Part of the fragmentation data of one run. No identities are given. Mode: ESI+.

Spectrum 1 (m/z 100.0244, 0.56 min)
[56.965:2.1]
[58.998:12.5]
[77.008:4.5]
[82.014:32.4]
[83.014:0.7]
[84.081:0.8]
[100.024:100.0]

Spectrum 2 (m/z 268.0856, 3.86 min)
[136.062:2.4]
[204.933:3.2]
[226.954:3.0]
[227.058:40.0]
[245.070:100.0]
[246.072:2.7]
[250.075:3.1]
[261.792:2.2]
[263.080:54.5]
[268.087:16.3]

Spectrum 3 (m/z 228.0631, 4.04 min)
[88.123:4.0]
[104.908:5.9]
[146.961:4.4]
[163.940:25.3]
[181.951:13.7]
[197.871:4.3]
[212.236:4.0]
[228.063:100.0]

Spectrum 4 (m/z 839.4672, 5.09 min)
[351.232:3.9]
[364.178:2.8]
[369.242:31.0]
[382.189:4.5]
[395.222:19.4]
[421.202:2.8]
[439.211:100.0]
[440.213:6.4]
[457.221:18.6]
[480.238:11.3]

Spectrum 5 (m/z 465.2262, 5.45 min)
[117.073:2.3]
[169.853:2.2]
[298.096:11.5]
[359.866:2.4]
[364.216:3.9]
[377.247:29.0]
[389.210:11.2]
[390.195:9.3]
[395.258:100.0]
[396.261:4.8]
[408.203:16.1]
[421.238:22.2]
[465.227:44.6]

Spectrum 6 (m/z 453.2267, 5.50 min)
[338.200:14.1]
[350.200:19.6]
[351.204:2.1]
[356.210:20.5]
[368.211:27.5]
[369.215:2.2]
[374.221:2.2]
[379.228:4.0]
[382.190:100.0]
[383.192:7.9]
[386.221:5.5]
[391.227:6.5]
[400.200:49.3]
[401.202:3.8]
[418.210:2.6]
[423.216:18.2]
[424.219:2.3]

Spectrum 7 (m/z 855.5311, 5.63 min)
[447.246:82.4]
[448.251:6.9]
[465.252:100.0]
[466.255:8.2]
[483.263:6.2]
[488.268:10.2]
[855.539:2.0]

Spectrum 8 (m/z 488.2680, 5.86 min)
[80.948:7.9]
[401.166:2.4]
[419.175:2.1]
[429.230:2.4]
[447.181:2.4]
[447.242:49.4]
[448.245:2.3]
[465.252:100.0]
[466.253:7.8]
[483.260:6.0]
[488.267:17.2]

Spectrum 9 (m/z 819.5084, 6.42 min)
[69.045:2.8]
[105.959:2.7]
[138.908:3.0]
[351.771:3.0]
[411.034:3.7]
[411.221:4.1]
[416.050:3.7]
[429.230:55.6]
[430.234:3.4]
[447.241:100.0]
[448.244:4.9]
[465.253:5.6]
[470.258:17.7]
[488.197:3.5]
[500.676:3.0]
[516.655:3.0]
[580.444:3.2]

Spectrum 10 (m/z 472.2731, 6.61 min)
[80.948:9.7]
[395.227:3.7]
[413.236:22.0]
[431.194:2.9]
[431.245:52.8]
[432.251:3.0]
[436.251:2.9]
[449.257:100.0]
[450.260:7.3]
[454.261:4.4]
[467.267:19.0]
[472.274:15.3]

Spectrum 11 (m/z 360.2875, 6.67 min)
[81.070:73.7]
[95.085:79.6]
[96.089:58.1]
[109.101:78.1]
[110.104:65.2]
[135.117:66.4]
[136.120:73.4]
[148.120:64.2]
[150.136:70.3]
[162.136:60.8]
[216.183:65.3]
[217.186:56.5]
[222.157:52.5]
[248.173:60.0]
[249.175:86.3]
[263.191:60.9]
[277.207:57.3]
[360.288:100.0]

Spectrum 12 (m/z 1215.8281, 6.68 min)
[431.246:21.2]
[449.257:56.6]
[450.261:4.3]
[467.268:13.1]
[472.273:12.1]
[490.283:2.3]
[805.529:2.8]
[823.538:100.0]
[824.542:17.2]

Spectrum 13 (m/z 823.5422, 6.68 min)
[413.234:6.0]
[415.282:4.8]
[431.242:44.6]
[432.246:4.0]
[449.257:100.0]
[450.261:10.5]
[467.268:17.8]
[472.274:16.0]
[490.283:2.9]
[823.533:2.6]

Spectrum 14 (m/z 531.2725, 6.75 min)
[174.990:3.5]
[373.167:24.0]
[391.177:9.4]
[393.182:4.7]
[396.183:3.5]
[409.164:6.6]
[411.183:19.3]
[412.199:3.3]
[413.198:24.5]
[429.193:100.0]
[430.199:8.9]
[431.206:16.6]
[447.203:23.2]
[449.208:3.3]
[454.223:3.5]
[465.214:3.7]
[467.224:3.3]
[470.219:4.6]

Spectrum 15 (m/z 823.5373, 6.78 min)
[96.900:2.2]
[167.790:2.4]
[276.296:2.3]
[413.238:8.8]
[415.281:4.9]
[431.245:22.3]
[431.275:38.7]
[432.273:3.3]
[449.257:100.0]
[450.259:8.5]
[467.267:25.8]
[472.273:20.4]
[473.283:2.4]

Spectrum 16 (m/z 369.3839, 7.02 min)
[305.142:2.1]
[324.326:100.0]
[325.329:6.3]
[327.078:8.3]
[328.081:31.6]
[329.083:4.5]
[369.384:38.9]

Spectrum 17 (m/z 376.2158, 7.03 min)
[189.006:12.3]
[199.026:6.6]
[317.178:55.3]
[335.151:33.5]
[335.189:100.0]
[353.202:20.8]
[358.204:24.5]

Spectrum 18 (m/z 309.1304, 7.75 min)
[51.942:5.1]
[90.977:6.2]
[166.790:5.8]
[202.896:28.0]
[220.906:94.0]
[221.905:40.8]
[238.917:23.4]
[239.917:7.8]
[243.922:11.1]
[309.130:100.0]

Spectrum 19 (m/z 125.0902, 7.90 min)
[83.060:34.2]
[84.044:8.4]
[107.060:6.9]
[125.091:100.0]

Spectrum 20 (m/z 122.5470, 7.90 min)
[56.965:38.0]
[79.018:89.3]
[82.065:45.2]
[88.023:100.0]

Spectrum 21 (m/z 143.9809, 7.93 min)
[56.965:2.2]
[62.929:14.8]
[79.018:13.3]
[88.023:9.6]
[103.955:8.3]
[121.966:100.0]

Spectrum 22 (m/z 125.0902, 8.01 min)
[83.060:32.2]
[84.044:4.6]
[84.064:3.2]
[107.060:5.1]
[125.091:100.0]

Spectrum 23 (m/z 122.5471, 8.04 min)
[56.965:35.2]
[79.018:52.8]
[82.065:100.0]
[88.023:58.2]

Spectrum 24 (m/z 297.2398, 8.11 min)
[82.873:4.3]
[233.899:32.9]
[256.264:16.7]
[297.240:100.0]

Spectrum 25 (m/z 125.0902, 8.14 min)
[83.060:31.5]
[84.044:3.2]
[107.060:5.5]
[125.091:100.0]

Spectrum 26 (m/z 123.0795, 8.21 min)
[82.065:100.0]
[83.060:42.2]
[88.023:30.9]

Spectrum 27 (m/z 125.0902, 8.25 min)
[83.060:31.0]
[84.045:3.3]
[107.060:5.3]
[125.091:100.0]

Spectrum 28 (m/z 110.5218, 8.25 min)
[69.045:3.9]
[77.999:5.8]
[87.004:100.0]
[88.004:9.6]
[96.009:35.6]
[97.010:19.5]

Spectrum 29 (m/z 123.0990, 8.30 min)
[82.065:100.0]
[83.060:30.3]

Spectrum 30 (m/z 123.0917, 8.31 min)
[82.065:1.8]
[123.092:100.0]

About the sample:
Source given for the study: Mammalia
MS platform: Q Exactive
This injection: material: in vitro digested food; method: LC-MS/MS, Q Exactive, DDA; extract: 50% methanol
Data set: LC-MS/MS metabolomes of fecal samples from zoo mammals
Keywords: Feces
